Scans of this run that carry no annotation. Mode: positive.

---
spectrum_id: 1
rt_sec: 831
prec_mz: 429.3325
data:
  - [158.9713, 133]
  - [167.1435, 68]
  - [169.0560, 50]
  - [179.1352, 58]
  - [210.0968, 50]
  - [216.2382, 56]
  - [229.1866, 52]
  - [240.1213, 57]
  - [242.0196, 53]
  - [245.2062, 51]
  - [253.0842, 62]
  - [273.0958, 50]
  - [310.2976, 50]
  - [311.3066, 115]
  - [312.3544, 51]
  - [313.1877, 60]
  - [325.3472, 73]
  - [341.1785, 53]
  - [341.2115, 50]
  - [349.2600, 50]
  - [361.1654, 53]
  - [361.2106, 64]
  - [371.1928, 53]
  - [374.6722, 54]
  - [426.4481, 52]
  - [427.3137, 101]
  - [427.6635, 57]
  - [429.3324, 999]

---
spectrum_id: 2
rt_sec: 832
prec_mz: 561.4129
data:
  - [134.9948, 109]
  - [140.0747, 110]
  - [173.0548, 102]
  - [193.0192, 102]
  - [221.0974, 98]
  - [233.0965, 100]
  - [240.1328, 129]
  - [241.1266, 103]
  - [279.0345, 122]
  - [283.2979, 114]
  - [289.1262, 119]
  - [291.0528, 98]
  - [291.1986, 117]
  - [315.2174, 119]
  - [344.2441, 126]
  - [357.1693, 109]
  - [374.2323, 105]
  - [392.2248, 107]
  - [394.3643, 129]
  - [425.1676, 121]
  - [427.1662, 153]
  - [429.1819, 129]
  - [492.2273, 102]
  - [495.3151, 115]
  - [532.7451, 121]
  - [542.3040, 121]
  - [559.4023, 272]
  - [561.4131, 999]

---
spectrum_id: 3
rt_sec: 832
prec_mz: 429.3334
data:
  - [100.9972, 75]
  - [104.9938, 75]
  - [136.9240, 101]
  - [147.0540, 88]
  - [148.9947, 93]
  - [158.0236, 72]
  - [158.9703, 146]
  - [163.0142, 89]
  - [185.0104, 76]
  - [185.0321, 70]
  - [187.0440, 79]
  - [188.0240, 69]
  - [195.1033, 74]
  - [199.0073, 69]
  - [203.0350, 132]
  - [220.0857, 78]
  - [221.0068, 80]
  - [255.0615, 74]
  - [255.1080, 69]
  - [262.9723, 96]
  - [267.1214, 76]
  - [277.0039, 70]
  - [311.3055, 177]
  - [359.2177, 70]
  - [427.2462, 84]
  - [427.3196, 119]
  - [427.3531, 207]
  - [429.3346, 999]

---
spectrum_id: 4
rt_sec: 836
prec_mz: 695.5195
data:
  - [187.1238, 166]
  - [194.1310, 156]
  - [209.8025, 175]
  - [273.2181, 153]
  - [322.2392, 181]
  - [377.2772, 149]
  - [390.0253, 166]
  - [394.2730, 153]
  - [408.3104, 219]
  - [409.7934, 153]
  - [412.2809, 158]
  - [436.3200, 156]
  - [449.3343, 153]
  - [505.3753, 205]
  - [538.3971, 160]
  - [561.1005, 162]
  - [583.4207, 187]
  - [591.4498, 153]
  - [599.1133, 158]
  - [604.7809, 181]
  - [613.4425, 153]
  - [613.9719, 258]
  - [620.4622, 162]
  - [621.4607, 177]
  - [667.4824, 153]
  - [671.4740, 198]
  - [693.0436, 164]
  - [695.5132, 999]

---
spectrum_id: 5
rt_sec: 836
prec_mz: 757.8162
data:
  - [89.0682, 147]
  - [90.9847, 143]
  - [343.0266, 143]
  - [380.7699, 182]
  - [380.8031, 151]
  - [438.3363, 216]
  - [447.3273, 220]
  - [448.1888, 153]
  - [467.3407, 285]
  - [496.3738, 216]
  - [496.8665, 143]
  - [505.3753, 169]
  - [525.8917, 141]
  - [532.4034, 140]
  - [533.0596, 140]
  - [583.4417, 149]
  - [612.4521, 147]
  - [696.5177, 145]
  - [698.0138, 164]
  - [721.2685, 166]
  - [721.5331, 153]
  - [728.5517, 197]
  - [754.0413, 231]
  - [754.3097, 205]
  - [754.5646, 218]
  - [755.0645, 162]
  - [755.5026, 175]
  - [757.8140, 999]

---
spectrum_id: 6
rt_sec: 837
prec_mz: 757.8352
data:
  - [186.1396, 288]
  - [228.1703, 125]
  - [235.1782, 121]
  - [273.2331, 110]
  - [301.2253, 139]
  - [313.7289, 171]
  - [331.2564, 128]
  - [371.2658, 184]
  - [438.3254, 174]
  - [467.3531, 115]
  - [496.3692, 129]
  - [504.3609, 112]
  - [526.1329, 118]
  - [583.4471, 115]
  - [583.9353, 112]
  - [612.4659, 349]
  - [641.4942, 142]
  - [729.0622, 250]
  - [742.7190, 118]
  - [743.3117, 119]
  - [743.6620, 113]
  - [754.0668, 250]
  - [754.3369, 245]
  - [754.5796, 162]
  - [754.8214, 155]
  - [755.0867, 182]
  - [755.3353, 138]
  - [757.8279, 999]

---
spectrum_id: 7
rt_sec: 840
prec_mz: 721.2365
data:
  - [117.0939, 95]
  - [267.1936, 97]
  - [331.2000, 105]
  - [358.9005, 144]
  - [445.2885, 116]
  - [488.5723, 108]
  - [489.9882, 102]
  - [496.3283, 103]
  - [533.0231, 100]
  - [583.8979, 93]
  - [613.4185, 92]
  - [673.3044, 97]
  - [676.5839, 92]
  - [677.7220, 114]
  - [683.9777, 118]
  - [684.7100, 144]
  - [684.9579, 111]
  - [699.4723, 128]
  - [706.7346, 164]
  - [706.9662, 135]
  - [709.9620, 106]
  - [717.7247, 155]
  - [717.9481, 113]
  - [717.9850, 146]
  - [718.2328, 108]
  - [718.2769, 257]
  - [719.0802, 98]
  - [721.2380, 999]

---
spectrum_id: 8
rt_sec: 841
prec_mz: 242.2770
data:
  - [100.1094, 239]
  - [128.1382, 68]
  - [130.1541, 187]
  - [142.1548, 894]
  - [143.1586, 72]
  - [184.2001, 265]
  - [185.2036, 51]
  - [186.2161, 450]
  - [187.2210, 73]
  - [242.2768, 999]

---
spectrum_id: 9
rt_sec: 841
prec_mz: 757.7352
data:
  - [136.0589, 116]
  - [140.0657, 267]
  - [158.9610, 141]
  - [216.9142, 308]
  - [226.9439, 593]
  - [273.1736, 116]
  - [294.9487, 187]
  - [331.1970, 118]
  - [352.8892, 113]
  - [377.2307, 124]
  - [409.2507, 182]
  - [420.8768, 216]
  - [434.9267, 119]
  - [554.3446, 128]
  - [699.4541, 134]
  - [706.7059, 122]
  - [719.8161, 137]
  - [721.2077, 156]
  - [721.7271, 176]
  - [730.0658, 116]
  - [735.5277, 146]
  - [743.4868, 279]
  - [744.4772, 115]
  - [753.9764, 130]
  - [754.2321, 146]
  - [754.4633, 344]
  - [754.7283, 128]
  - [757.7308, 999]

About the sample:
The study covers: Staphylococcus aureus, Staphylococcus haemolyticus, Acinetobacter pittii, Pantoea conspicua
Acquired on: maXis
Extract: 50% methanol
Method: C18 reversed phase, positive mode, maXis Impact
Material: bacterial isolate extract
Study: Metabolome vs Metagenome Project
Accession: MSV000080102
